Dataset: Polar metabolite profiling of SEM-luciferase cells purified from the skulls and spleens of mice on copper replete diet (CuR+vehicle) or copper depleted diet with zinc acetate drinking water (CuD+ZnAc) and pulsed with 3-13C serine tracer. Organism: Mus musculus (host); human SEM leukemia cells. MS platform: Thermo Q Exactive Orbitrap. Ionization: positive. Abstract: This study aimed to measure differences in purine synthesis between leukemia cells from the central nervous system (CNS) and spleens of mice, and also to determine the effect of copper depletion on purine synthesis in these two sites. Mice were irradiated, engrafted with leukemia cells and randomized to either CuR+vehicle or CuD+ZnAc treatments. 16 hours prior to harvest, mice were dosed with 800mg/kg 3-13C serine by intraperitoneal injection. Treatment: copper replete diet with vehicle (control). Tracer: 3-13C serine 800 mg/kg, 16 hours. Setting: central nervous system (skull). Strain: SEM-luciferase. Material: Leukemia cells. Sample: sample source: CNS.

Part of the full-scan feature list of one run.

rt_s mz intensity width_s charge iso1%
516 355.051 3.9e6 19 1 20
516 663.089 1.9e6 10 - -
517 148.060 1.4e9 15 1 6
517 84.044 5.6e7 7 1 5
517 331.031 1.2e7 15 - -
517 587.101 2.0e6 9 1 29
518 130.049 2.8e8 16 1 0
518 478.068 2.9e7 10 1 17
518 171.076 1.1e7 16 1 9
518 440.056 3.9e6 15 1 31
518 227.111 3.2e6 13 1 14
518 645.071 2.6e6 10 1 43
519 102.055 4.9e7 11 1 5
519 148.065 7.6e6 15 - -
519 148.109 3.0e6 6 - -
519 148.070 2.0e6 10 - -
519 647.112 1.8e6 14 1 51
519 639.090 1.8e6 9 - -
520 462.094 2.5e7 13 1 30
520 131.053 1.6e7 16 1 11
520 514.077 1.2e7 11 1 17
520 148.066 1.1e7 13 - -
520 148.068 3.6e6 15 - -
520 131.033 3.2e6 15 - -
520 154.073 3.1e6 15 - -
520 184.141 2.0e6 7 - -
520 331.056 1.7e6 15 - -
521 84.044 5.6e7 16 1 5
521 76.039 1.2e7 10 - -
521 337.035 2.5e6 13 1 24
521 623.114 1.8e6 9 1 31
523 315.055 4.5e7 16 1 18
523 498.103 2.1e7 9 1 28
523 184.061 3.3e6 11 - -
523 681.165 3.1e6 9 1 39
524 148.107 2.6e6 16 - -
524 520.081 1.9e6 9 1 26
524 546.066 1.8e6 10 - -
525 184.072 1.2e9 17 1 6
525 367.120 7.9e7 13 1 11
525 206.053 1.4e7 18 1 8
525 124.999 6.3e6 17 - -
525 516.119 4.1e6 16 1 24
525 185.070 4.0e6 21 - -
525 530.089 3.1e6 10 1 37
526 387.120 4.1e6 16 1 21
526 113.070 2.0e6 6 - -
527 399.107 9.5e6 11 1 11
527 184.081 8.0e6 18 - -
527 262.043 7.2e6 49 - -
527 184.079 5.7e6 15 - -
527 184.006 2.3e6 10 - -
527 242.122 1.9e6 21 - -
528 216.060 4.5e7 14 1 10
528 106.049 8.8e6 15 1 8
528 76.039 8.0e6 8 - -
528 198.052 4.0e6 10 - -
528 238.040 3.8e6 13 - -
528 222.026 2.3e6 17 - -
528 431.093 2.0e6 8 - -
529 134.044 1.6e7 5 - -
529 184.065 6.2e6 9 - -
532 144.065 4.7e6 16 1 8
533 399.122 2.9e7 18 1 26
533 162.075 1.5e7 13 1 7
534 134.044 3.8e7 8 1 6
534 84.044 1.0e7 5 - -
534 88.039 5.8e6 11 - -
534 198.084 4.4e6 15 1 7
534 720.092 3.7e6 13 1 38
534 710.084 2.2e6 16 1 30
534 200.102 1.8e6 17 - -
535 176.102 2.4e8 15 1 7
535 688.101 2.7e7 16 1 30
535 113.070 1.3e7 9 1 6
535 630.049 2.6e6 13 1 35
536 159.076 2.0e8 15 1 7
536 116.070 7.7e6 13 1 7
536 115.086 4.0e6 15 1 9
536 116.034 2.3e6 10 - -
536 70.065 2.0e6 10 - -
537 680.131 4.1e6 11 1 38
537 184.064 3.0e6 27 - -
537 177.100 2.6e6 14 1 12
537 114.054 2.2e6 17 - -
537 837.118 2.0e6 13 1 40
537 274.061 1.9e6 15 1 13
539 298.085 8.6e6 32 - -
539 345.993 2.4e6 15 - -
541 505.039 4.4e8 17 1 22
541 527.017 1.3e7 18 1 24
541 306.063 3.9e6 16 - -
542 299.089 1.8e6 30 - -
544 859.044 4.7e6 11 1 37
544 863.040 2.5e6 10 1 39
544 538.044 2.2e6 13 1 32
545 98.984 7.0e6 14 - -
545 526.991 3.7e6 8 1 18
545 195.002 3.0e6 11 - -
547 354.995 3.7e7 14 1 12
547 173.020 2.1e7 14 1 5
547 358.990 1.3e7 14 1 12
547 118.086 1.0e7 30 - -
547 140.010 3.9e6 14 - -
547 184.066 2.4e6 21 - -
549 315.068 1.4e7 15 1 13
549 448.022 2.1e6 14 1 24
549 336.126 2.1e6 15 - -
552 431.047 7.1e6 14 1 10
552 308.052 2.7e6 14 1 13
552 112.050 2.6e6 15 - -
552 932.071 2.6e6 10 1 48
552 250.086 1.9e6 37 - -
553 489.085 4.9e7 13 1 18
553 339.054 1.3e7 14 1 14
553 349.999 4.2e6 14 1 8
553 611.068 3.8e6 14 1 21
555 118.086 1.2e7 6 - -
555 74.096 4.3e6 9 - -
557 428.011 1.6e8 15 1 17
557 855.036 6.9e6 10 1 39
557 348.054 5.3e6 18 1 17
557 245.107 3.9e6 17 1 10
557 752.040 2.7e6 9 1 28
558 325.029 1.6e7 14 1 12
558 449.992 8.3e6 14 1 18
558 136.061 7.9e6 14 1 13
558 139.122 6.6e6 10 - -
559 293.088 6.9e7 21 1 11
559 315.047 4.4e6 11 1 12
559 349.001 2.2e6 13 - -
561 212.041 8.0e6 11 1 5
561 160.060 2.6e6 18 - -
561 166.070 2.1e6 18 - -
563 260.045 1.8e6 13 1 13
564 608.054 5.1e7 13 1 21
564 138.054 7.2e6 10 1 9
564 625.081 5.1e6 11 1 22
564 630.036 4.7e6 11 1 23
564 404.987 3.5e6 13 1 10
564 422.013 2.5e6 14 1 13
565 204.085 1.5e7 10 1 10
565 184.065 2.3e6 6 - -
565 191.065 2.1e6 17 - -
568 137.045 5.2e6 5 - -
568 74.096 4.9e6 22 - -
568 615.120 3.1e6 13 1 28
568 324.045 2.1e6 11 1 12
569 749.076 1.3e7 8 1 25
569 569.022 8.6e6 9 1 23
571 890.098 6.6e6 8 1 30
571 710.041 3.1e6 10 1 30
571 545.994 1.9e6 8 1 15
572 231.093 6.0e6 13 1 10
572 136.061 5.0e6 15 - -
572 131.117 2.7e6 30 - -
574 104.107 9.0e7 11 - -
574 130.049 5.0e6 15 - -
575 137.045 1.4e7 7 1 10
575 143.029 7.6e6 21 - -
575 325.078 4.0e6 16 1 9
576 142.026 2.7e8 21 1 0
576 283.036 2.6e8 15 1 5
576 424.042 1.2e8 13 1 9
576 490.043 3.0e7 14 1 22
576 349.038 2.2e7 18 1 15
576 631.058 1.3e7 13 1 26
576 277.130 4.8e6 11 1 11
576 772.080 4.2e6 13 - -
576 706.571 2.4e6 9 1 13
576 917.603 2.4e6 9 2 63
576 913.103 1.9e6 10 - -
576 646.549 1.7e6 11 - -
578 565.049 4.1e7 13 1 12
578 706.069 2.2e7 10 1 16
578 847.092 1.2e7 9 1 23
578 776.580 5.7e6 9 1 23
578 809.585 2.5e6 9 2 52
578 847.594 2.3e6 8 2 115
578 777.082 2.2e6 9 2 59
578 880.097 1.8e6 8 1 37
579 635.559 2.4e6 11 1 17
579 988.117 2.1e6 9 1 22
579 142.032 1.9e6 21 - -
580 446.020 4.2e6 19 1 9
581 105.110 6.6e6 5 - -
581 142.020 1.9e6 17 - -
582 104.107 1.1e8 22 1 0
582 305.016 9.5e6 25 - -
582 130.158 5.5e6 101 - -
583 804.048 3.4e6 8 1 22
584 105.110 5.6e6 20 1 3
584 663.026 2.7e6 9 1 12
587 164.008 9.1e6 34 - -
590 293.088 2.8e7 24 1 10
590 647.424 7.0e6 59 1 48
592 465.049 4.2e6 11 1 14
594 102.127 1.1e7 75 1 7
594 136.061 3.9e6 14 - -
594 112.050 2.4e6 15 - -
